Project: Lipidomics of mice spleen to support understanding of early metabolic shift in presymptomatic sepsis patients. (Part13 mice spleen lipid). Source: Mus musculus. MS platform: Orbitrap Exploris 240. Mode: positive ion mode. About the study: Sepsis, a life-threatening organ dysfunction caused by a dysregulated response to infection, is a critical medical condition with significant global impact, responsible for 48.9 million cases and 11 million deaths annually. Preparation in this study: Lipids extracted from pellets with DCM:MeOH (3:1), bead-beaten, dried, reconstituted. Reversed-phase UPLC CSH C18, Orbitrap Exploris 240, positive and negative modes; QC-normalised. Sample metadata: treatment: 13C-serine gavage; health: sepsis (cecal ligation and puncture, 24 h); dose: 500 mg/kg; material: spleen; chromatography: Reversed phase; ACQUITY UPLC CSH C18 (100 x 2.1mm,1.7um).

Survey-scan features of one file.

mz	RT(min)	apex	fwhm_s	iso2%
1444.381	13.87	7.6e5	4	-
822.624	13.87	6.7e5	3	-
659.502	13.87	3.9e5	5	-
857.755	13.87	3.3e5	3	-
922.770	13.87	3.1e5	4	-
1068.239	13.88	6.9e5	3	97
766.655	13.88	5.3e5	3	-
950.803	13.88	3.8e5	5	-
955.758	13.88	2.5e5	3	-
1340.888	13.88	2.0e5	3	-
600.468	13.88	1.9e5	13	-
1054.221	13.89	1.7e6	3	63
1343.333	13.89	4.0e5	5	-
556.442	13.89	2.4e5	15	-
1415.223	13.89	2.1e5	5	-
698.255	13.90	2.2e6	4	44
705.689	13.90	1.4e6	3	-
808.618	13.91	9.7e5	3	-
693.688	13.91	6.7e5	5	-
620.598	13.92	2.2e6	3	-
642.579	13.92	1.2e6	4	-
372.102	13.92	3.7e5	8	-
1261.372	13.94	2.3e6	3	-
203.086	13.94	2.1e6	4	-
1247.356	13.94	1.8e6	3	-
355.070	13.94	1.6e6	5	-
1310.196	13.94	1.3e6	3	-
1185.306	13.94	1.0e6	3	-
305.091	13.94	7.0e5	3	-
1119.329	13.94	6.8e5	5	-
305.591	13.94	6.8e5	3	-
305.342	13.94	6.4e5	3	-
824.614	13.94	5.9e5	7	-
665.461	13.94	5.0e5	20	-
225.043	13.94	4.0e5	5	-
1176.300	13.95	2.2e6	4	59
1172.305	13.95	2.2e6	3	-
359.029	13.95	2.0e6	5	-
1186.309	13.95	1.6e6	3	80
299.062	13.95	1.4e6	5	-
